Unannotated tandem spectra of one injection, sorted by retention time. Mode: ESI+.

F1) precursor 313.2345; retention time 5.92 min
strong (>30%): 313.2323
medium (5-30%): 271.1297 311.2584 246.1681 189.1147 279.2389

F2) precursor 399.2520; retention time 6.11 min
strong (>30%): 299.1600 283.2628 199.0710 127.0856 312.1228
medium (5-30%): 143.0871 383.2364 267.1630 186.1432 297.2949

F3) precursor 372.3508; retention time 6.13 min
strong (>30%): 283.2638 372.3473
medium (5-30%): 284.2696 197.1304 242.1692 267.1102 190.9534 161.1400 354.9603 355.2886

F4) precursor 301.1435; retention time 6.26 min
strong (>30%): 299.3446 119.0846 241.1289 213.1298 128.1030 275.0781 299.0670 263.0955 166.0826 289.0795

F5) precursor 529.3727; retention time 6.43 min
strong (>30%): 403.2372 291.2324 221.1417 127.1454 527.3340 335.2531 177.1114 133.0812 247.2011 209.1148

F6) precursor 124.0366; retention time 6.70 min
strong (>30%): 124.0342
medium (5-30%): 109.3088

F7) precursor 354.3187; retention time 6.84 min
strong (>30%): 354.3202 331.2994
medium (5-30%): 332.3121 313.2929 245.2232 314.2946 167.1027 113.0781 95.0104 151.1514

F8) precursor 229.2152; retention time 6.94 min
strong (>30%): 229.2137 103.0752
medium (5-30%): 173.1564 97.1014 95.0872 154.1264 219.9055 218.1144 127.9733

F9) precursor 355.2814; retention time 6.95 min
strong (>30%): 355.2792 331.2983
medium (5-30%): 332.3042 249.1478 231.1281 161.0854 135.0860
weak (<5%): 350.3151 339.2914 303.1911

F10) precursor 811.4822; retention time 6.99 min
strong (>30%): 811.4797
medium (5-30%): 809.5233 807.5477 265.2172 173.0764 167.1024 242.1601 292.2281
weak (<5%): 240.0961 808.5347

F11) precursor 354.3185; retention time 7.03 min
strong (>30%): 331.3033 354.3197
medium (5-30%): 313.2922 332.3075 147.0823 314.2948 329.3005 97.0988 296.2818 175.1562

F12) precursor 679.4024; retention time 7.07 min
strong (>30%): 679.4026
medium (5-30%): 677.4793 593.2942
weak (<5%): 676.4520 173.0783 133.0853 161.1199 239.0837 677.3336 420.2396

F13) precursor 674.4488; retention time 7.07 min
strong (>30%): 173.0811 674.4465
medium (5-30%): 291.2265 174.0820 247.2049 292.2301 177.1104 129.0521 309.2239 173.1380

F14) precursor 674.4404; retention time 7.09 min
strong (>30%): 173.0802 674.4363
medium (5-30%): 247.1995 291.2339 361.2495 117.0936 129.0522 265.1721 283.2644 230.1637

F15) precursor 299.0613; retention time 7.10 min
strong (>30%): 299.0621
medium (5-30%): 283.0314 282.0542 284.0315 281.0509 266.9921 265.0197 266.0252 253.2656 141.1110

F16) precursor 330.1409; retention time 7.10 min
strong (>30%): 299.0655 239.2331 313.2630 283.0273 75.0456 300.0639
medium (5-30%): 97.1035 241.1064 149.0860 181.1248

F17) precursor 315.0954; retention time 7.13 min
strong (>30%): 299.0608 300.0677 301.0580
medium (5-30%): 267.0116 226.0419 284.0288 283.0474 313.1606 266.0217 302.0480

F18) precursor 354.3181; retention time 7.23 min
strong (>30%): 331.3052 354.3232 313.2949 332.3028
medium (5-30%): 204.0833 85.0997 123.1164 135.0839 155.1277 295.2821

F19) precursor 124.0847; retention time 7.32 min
strong (>30%): 124.0857
medium (5-30%): 124.0371

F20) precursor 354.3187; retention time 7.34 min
strong (>30%): 331.3025 354.3172
medium (5-30%): 313.2903 349.3172 332.3067 334.2947 121.0694 177.1240 114.0272
weak (<5%): 333.2942

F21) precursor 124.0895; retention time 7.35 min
strong (>30%): 124.0866
medium (5-30%): 107.0787

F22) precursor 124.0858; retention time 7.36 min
strong (>30%): 124.0873
weak (<5%): 83.1701

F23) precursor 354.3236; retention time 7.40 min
strong (>30%): 331.3044 354.3195 332.3092
medium (5-30%): 313.2932 117.0728 349.3095 253.2887 136.0892 333.3152 95.0879

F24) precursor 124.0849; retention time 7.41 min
strong (>30%): 124.0864
weak (<5%): 116.9720

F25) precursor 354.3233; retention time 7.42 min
strong (>30%): 331.3015 332.3110
medium (5-30%): 313.2924 117.0718 147.0848 296.2819 333.3123 97.0988 349.3154 314.2957

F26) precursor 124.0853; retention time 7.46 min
strong (>30%): 124.0862
weak (<5%): 115.9576

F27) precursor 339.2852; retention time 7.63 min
strong (>30%): 339.2830
medium (5-30%): 241.2530 337.1588 241.0621 166.0523 333.8667 269.2365

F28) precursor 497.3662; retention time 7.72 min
strong (>30%): 495.3710 381.2802
medium (5-30%): 439.3180 227.1224 242.0897 233.1125 495.4178 181.0958 167.1009 367.2509

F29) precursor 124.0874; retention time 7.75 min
strong (>30%): 124.0857
medium (5-30%): 124.0370 123.0941
weak (<5%): 124.4369

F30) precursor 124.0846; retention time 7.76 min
strong (>30%): 124.0874
weak (<5%): 115.9647 116.8486

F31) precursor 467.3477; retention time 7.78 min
strong (>30%): 467.3460 449.3398 151.0731 296.1073 179.1797
medium (5-30%): 307.1589 408.3310 211.1295 247.1641 187.1399

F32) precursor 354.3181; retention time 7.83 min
strong (>30%): 354.3198 331.3014
medium (5-30%): 332.3026 313.2868 75.0275 117.0741 99.0617 127.0958 349.3067 333.3098

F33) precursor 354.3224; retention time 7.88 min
strong (>30%): 331.3020 354.3174
medium (5-30%): 332.3080 313.2908 349.3143 147.0809 314.2880 163.1128
weak (<5%): 333.2978 125.1326

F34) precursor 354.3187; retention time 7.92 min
strong (>30%): 331.3003 354.3167
medium (5-30%): 313.2917 332.3037 77.0044 95.0138
weak (<5%): 147.0829 245.2303 333.3049 141.1115

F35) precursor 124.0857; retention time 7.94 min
strong (>30%): 124.0866
medium (5-30%): 124.0364
weak (<5%): 123.0914 124.0613

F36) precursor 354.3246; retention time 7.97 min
strong (>30%): 331.3022
medium (5-30%): 332.3060 313.2915 99.0617 131.0869 111.1159 239.2429 95.0160 349.3199 113.0791

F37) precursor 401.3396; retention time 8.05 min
strong (>30%): 95.0840 383.3292 399.3065 149.1370 228.1745 309.2610 177.1230 187.1446 217.1938 235.2114

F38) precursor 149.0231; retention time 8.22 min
strong (>30%): 149.0220
medium (5-30%): 121.0297

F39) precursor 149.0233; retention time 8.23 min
strong (>30%): 149.0225
medium (5-30%): 149.0834 148.0834
weak (<5%): 149.2683 149.2827

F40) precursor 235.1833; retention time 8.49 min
strong (>30%): 86.0967 194.0981

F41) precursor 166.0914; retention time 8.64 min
strong (>30%): 124.0871
medium (5-30%): 149.0705 108.0776 81.0435 133.9735 125.0751 148.0860 107.0609 140.0358 125.0949

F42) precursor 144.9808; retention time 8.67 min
strong (>30%): 144.9835 121.9670
medium (5-30%): 103.0457 104.0431

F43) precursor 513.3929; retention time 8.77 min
strong (>30%): 513.3884 191.1781 263.1983 203.1783 453.3670 189.1676
medium (5-30%): 142.9382 511.4021 161.1343 201.1649

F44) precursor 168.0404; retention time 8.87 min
strong (>30%): 152.0058 168.0386 83.0844 150.0671
medium (5-30%): 126.0807 124.0874

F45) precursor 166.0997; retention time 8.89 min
strong (>30%): 166.0972 124.0861
weak (<5%): 123.0949

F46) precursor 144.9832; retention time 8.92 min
strong (>30%): 144.9812 104.0454 121.9688 131.9633
medium (5-30%): 85.0411 127.0476

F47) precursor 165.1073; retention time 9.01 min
strong (>30%): 124.0871
medium (5-30%): 125.0747 149.0880 120.0783

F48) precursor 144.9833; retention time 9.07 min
strong (>30%): 144.9810 121.9646
medium (5-30%): 104.0444 131.9589 103.0488
weak (<5%): 85.0454 132.9742 105.8984

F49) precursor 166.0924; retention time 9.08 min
strong (>30%): 124.0879
medium (5-30%): 125.0897 120.0817 85.0454 107.0830 107.0485
weak (<5%): 148.0860

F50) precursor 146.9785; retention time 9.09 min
strong (>30%): 104.0465 123.9645 146.9797
medium (5-30%): 103.0498 105.0528 105.9528

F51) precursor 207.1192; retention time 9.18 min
strong (>30%): 165.1130
medium (5-30%): 166.0942 149.0709 150.1106 166.1150 104.0460 190.1005
weak (<5%): 149.1104

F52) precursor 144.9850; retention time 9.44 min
strong (>30%): 121.9663
medium (5-30%): 104.0449 123.9701 103.9544 122.9649 131.9640

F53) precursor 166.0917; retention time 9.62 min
strong (>30%): 124.0859
medium (5-30%): 120.0788 148.0877 125.0710 136.0631 123.0926 80.9492

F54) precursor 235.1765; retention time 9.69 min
strong (>30%): 235.1795
medium (5-30%): 191.0163 86.0931 190.0226 151.0112 104.0083 114.0545 193.1068 148.0084

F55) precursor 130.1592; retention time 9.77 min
strong (>30%): 130.1587
medium (5-30%): 87.0183

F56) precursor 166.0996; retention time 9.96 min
strong (>30%): 166.1002
medium (5-30%): 124.0872 111.0548
weak (<5%): 107.0597 148.0818 125.0734

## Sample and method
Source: Homo sapiens
Acquired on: maXis
Preparation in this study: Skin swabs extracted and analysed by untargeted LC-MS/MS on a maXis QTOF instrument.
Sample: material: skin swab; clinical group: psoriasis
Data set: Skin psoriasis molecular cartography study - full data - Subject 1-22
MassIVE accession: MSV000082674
